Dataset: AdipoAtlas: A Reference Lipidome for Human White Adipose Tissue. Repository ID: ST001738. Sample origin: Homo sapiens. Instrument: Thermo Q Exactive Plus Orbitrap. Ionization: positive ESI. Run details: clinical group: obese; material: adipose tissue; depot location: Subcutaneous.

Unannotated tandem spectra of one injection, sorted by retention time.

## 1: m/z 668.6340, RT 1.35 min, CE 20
strong (>30%): 59.050 89.060 133.086 199.132 227.200 311.917 380.919 422.200 530.889 541.017

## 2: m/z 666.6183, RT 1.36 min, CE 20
strong (>30%): 59.050 117.091 175.133 233.174
medium (5-30%): 57.038 85.016 89.061 233.039 282.142 488.728

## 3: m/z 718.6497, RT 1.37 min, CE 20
strong (>30%): 53.979 89.060 101.060 119.031 133.086 287.263 597.616
medium (5-30%): 65.934

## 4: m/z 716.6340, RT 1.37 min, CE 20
strong (>30%): 59.050 101.060 133.086
medium (5-30%): 89.061 117.092 177.111 227.201 378.875 402.765 482.514

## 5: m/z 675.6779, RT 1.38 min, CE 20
strong (>30%): 89.060 133.086 227.201
medium (5-30%): 59.050 66.962 96.895 117.091 121.871 177.112

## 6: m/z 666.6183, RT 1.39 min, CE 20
strong (>30%): 59.050 117.091 175.133
medium (5-30%): 89.061 118.095 127.035 133.086 255.231 336.882 399.331

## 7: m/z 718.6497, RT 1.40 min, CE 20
strong (>30%): 73.916 89.060 133.086 167.188 177.112 227.201 313.053 317.136

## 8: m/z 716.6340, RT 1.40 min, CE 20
strong (>30%): 59.050 101.060 227.201
medium (5-30%): 89.060 117.092 133.087 175.133 240.846 367.275 495.026

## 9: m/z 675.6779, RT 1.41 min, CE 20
strong (>30%): 89.061 133.086 227.201
medium (5-30%): 59.050 109.102 117.091 175.133 177.112 228.204 380.326

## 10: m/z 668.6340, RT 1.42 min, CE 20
strong (>30%): 89.060 133.086 199.132 215.129 227.202 270.954

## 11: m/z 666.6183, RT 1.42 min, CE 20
strong (>30%): 59.050 117.091
medium (5-30%): 99.044 175.133 233.177 516.042

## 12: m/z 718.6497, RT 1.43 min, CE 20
strong (>30%): 71.097 71.101
medium (5-30%): 71.104 89.061 106.050 133.086 177.113 184.074 255.232 569.761

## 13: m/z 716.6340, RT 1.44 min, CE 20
strong (>30%): 59.050 89.060 101.060 133.086 227.201
medium (5-30%): 117.091 177.112 232.788 458.805 486.222

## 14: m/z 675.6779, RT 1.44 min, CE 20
strong (>30%): 89.060 133.086 227.201
medium (5-30%): 59.050 117.091 155.812 177.113 278.048 313.682 660.696

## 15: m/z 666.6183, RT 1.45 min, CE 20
strong (>30%): 59.050 117.091
medium (5-30%): 54.997 55.080 89.060 105.051 142.145 175.133 233.175 556.966

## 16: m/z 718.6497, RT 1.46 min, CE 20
strong (>30%): 89.061 133.086 177.112 202.111 227.201
medium (5-30%): 456.542

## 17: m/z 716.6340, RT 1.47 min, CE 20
strong (>30%): 71.095 71.100 101.060
medium (5-30%): 59.050 71.102 89.060 117.092 133.086 177.111 218.109

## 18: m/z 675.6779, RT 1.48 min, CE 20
strong (>30%): 89.060 133.086 227.201
medium (5-30%): 59.050 73.028 87.045 117.091 177.112 183.175 220.044

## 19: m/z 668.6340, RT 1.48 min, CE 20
strong (>30%): 63.946 95.128 100.883 133.086 177.113 199.135 227.201 596.331 630.398

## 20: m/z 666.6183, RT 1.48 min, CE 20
strong (>30%): 59.050 117.091 175.133
medium (5-30%): 57.889 89.061 100.085 233.174 471.981

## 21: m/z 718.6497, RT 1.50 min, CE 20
strong (>30%): 85.947 89.060 133.086 144.911 177.113 184.072 468.434 664.285 696.439

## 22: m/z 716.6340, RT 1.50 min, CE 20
strong (>30%): 59.050 89.061 101.060 117.091 133.086 227.201
medium (5-30%): 87.044 347.100 614.249 684.855

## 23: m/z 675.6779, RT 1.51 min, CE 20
strong (>30%): 89.060 117.091 133.086 227.201
medium (5-30%): 59.050 175.134 177.113 353.200 415.346 533.844

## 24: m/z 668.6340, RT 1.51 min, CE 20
strong (>30%): 59.050 89.060 94.112 116.904 199.134 404.457 521.988

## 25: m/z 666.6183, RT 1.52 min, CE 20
strong (>30%): 59.050 117.091
medium (5-30%): 74.987 175.133 210.249 233.176 517.994 646.199

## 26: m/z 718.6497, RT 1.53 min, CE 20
strong (>30%): 89.060 117.080 133.086 167.839 177.113 405.260 462.224 543.461

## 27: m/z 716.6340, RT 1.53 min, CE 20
strong (>30%): 59.050 101.060 133.086
medium (5-30%): 57.034 89.060 117.092 216.249 373.301 539.274 689.763

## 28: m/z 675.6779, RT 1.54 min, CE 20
strong (>30%): 71.098
medium (5-30%): 59.050 71.094 71.102 89.060 117.091 133.086 175.132 227.201 659.589

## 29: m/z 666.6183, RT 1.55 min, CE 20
strong (>30%): 59.050 117.091
medium (5-30%): 118.094 122.904 129.030 133.087 175.133 200.224 227.201

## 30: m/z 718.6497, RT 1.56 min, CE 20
strong (>30%): 89.061 117.091 133.086 315.986 423.778 502.326 541.140 582.169 619.745

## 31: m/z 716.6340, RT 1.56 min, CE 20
strong (>30%): 59.050 101.060 117.091 133.086
medium (5-30%): 57.082 62.069 72.997 87.045 89.060 496.559

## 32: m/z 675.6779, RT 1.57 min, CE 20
strong (>30%): 59.050 65.042 117.091 133.086 175.134
medium (5-30%): 50.008 50.049 89.060 104.097 340.260

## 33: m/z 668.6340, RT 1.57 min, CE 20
strong (>30%): 71.096
medium (5-30%): 59.050 71.100 103.917 107.004 133.085 149.870 199.134 318.845 399.241

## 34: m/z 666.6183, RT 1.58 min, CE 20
strong (>30%): 59.050 117.092 175.133
medium (5-30%): 60.054 89.060 133.086 233.175 236.000 575.913

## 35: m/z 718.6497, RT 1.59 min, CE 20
strong (>30%): 56.461 89.060 97.705 121.055 133.086 227.558
medium (5-30%): 120.728

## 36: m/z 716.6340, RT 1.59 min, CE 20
strong (>30%): 59.050 89.060 101.061 133.086
medium (5-30%): 82.970 83.964 117.091 237.966 642.640 659.595

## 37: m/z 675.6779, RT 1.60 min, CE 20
strong (>30%): 59.050 117.092 158.199 175.133 177.080 372.698 435.401 546.896 586.084 651.618

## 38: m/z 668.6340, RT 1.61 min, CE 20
strong (>30%): 89.060 199.133 215.814 227.200 655.450

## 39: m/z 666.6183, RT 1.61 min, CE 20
strong (>30%): 59.050 71.095 71.099 117.092
medium (5-30%): 71.102 89.061 115.076 133.875 175.133 233.174

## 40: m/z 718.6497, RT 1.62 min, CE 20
strong (>30%): 69.051 89.061 126.931 133.086 298.876 336.090 661.424 678.074

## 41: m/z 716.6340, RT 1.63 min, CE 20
strong (>30%): 59.050 89.060 101.060 117.091 133.086 227.201
medium (5-30%): 86.936 172.221 175.134 714.709

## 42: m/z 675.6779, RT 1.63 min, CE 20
strong (>30%): 59.050 117.091 133.086 175.134 177.113 331.841
medium (5-30%): 89.061 100.865 227.202 280.774

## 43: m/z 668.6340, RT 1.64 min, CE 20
strong (>30%): 52.990 133.086 199.133 215.126 238.908 281.273

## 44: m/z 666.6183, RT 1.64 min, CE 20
strong (>30%): 59.050 117.091 175.133
medium (5-30%): 115.075 118.095 133.086 233.175 413.453 418.497 577.088

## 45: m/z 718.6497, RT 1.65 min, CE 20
strong (>30%): 89.060 133.086 177.112 184.075 430.014 715.432

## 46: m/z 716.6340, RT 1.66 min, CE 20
strong (>30%): 59.050 89.060 101.060 133.086 227.201
medium (5-30%): 87.045 115.076 117.092 260.969 611.459

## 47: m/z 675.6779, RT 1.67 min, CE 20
strong (>30%): 59.050 63.956 71.035 89.060 117.091 175.132 203.253 477.687 569.807 592.276

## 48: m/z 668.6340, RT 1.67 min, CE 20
strong (>30%): 57.065 59.050 133.087 182.849 199.133 227.201 601.424

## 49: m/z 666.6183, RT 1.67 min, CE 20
strong (>30%): 59.050 117.092 175.133
medium (5-30%): 67.966 89.061 115.076 215.817 227.199 336.988 390.396

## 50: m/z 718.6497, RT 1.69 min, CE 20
strong (>30%): 68.892 89.060 100.118 130.157 133.086 145.005 175.099 177.112 244.804
medium (5-30%): 66.976

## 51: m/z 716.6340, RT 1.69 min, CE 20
strong (>30%): 59.050 89.061 101.060 117.091 133.086 177.113 227.201
medium (5-30%): 60.928 87.045 270.793

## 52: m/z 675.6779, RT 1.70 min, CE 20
strong (>30%): 59.050 117.091 133.848 175.134
medium (5-30%): 67.974 89.061

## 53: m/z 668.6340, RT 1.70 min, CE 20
strong (>30%): 70.082 133.086 199.134 221.151 227.201 241.250 289.808 319.869 616.161

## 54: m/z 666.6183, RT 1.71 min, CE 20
strong (>30%): 59.050 117.091
medium (5-30%): 89.930 93.126 115.076 131.963 175.133 233.175 314.073 555.953

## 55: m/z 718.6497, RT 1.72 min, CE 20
strong (>30%): 71.093 71.098
medium (5-30%): 71.100 89.061 116.037 133.086 177.113 255.232 460.504 539.422

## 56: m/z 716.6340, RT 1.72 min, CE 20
strong (>30%): 59.050 89.060 101.060 117.092 133.086
medium (5-30%): 73.030 87.045 175.133 227.201 231.279

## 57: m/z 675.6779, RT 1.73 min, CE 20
strong (>30%): 59.050 89.060 117.091 175.134
medium (5-30%): 74.933 128.865 258.159

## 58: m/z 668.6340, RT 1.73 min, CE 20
strong (>30%): 59.050 129.950 133.087 199.134 256.238 350.272 391.026 455.736 523.688

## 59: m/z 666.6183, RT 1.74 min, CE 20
strong (>30%): 59.050 117.091 175.133
medium (5-30%): 57.034 112.151 155.066 233.174 371.392 434.506 524.575

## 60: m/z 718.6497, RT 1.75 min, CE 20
strong (>30%): 87.044 89.060 133.086 177.112 196.232 299.262 642.569
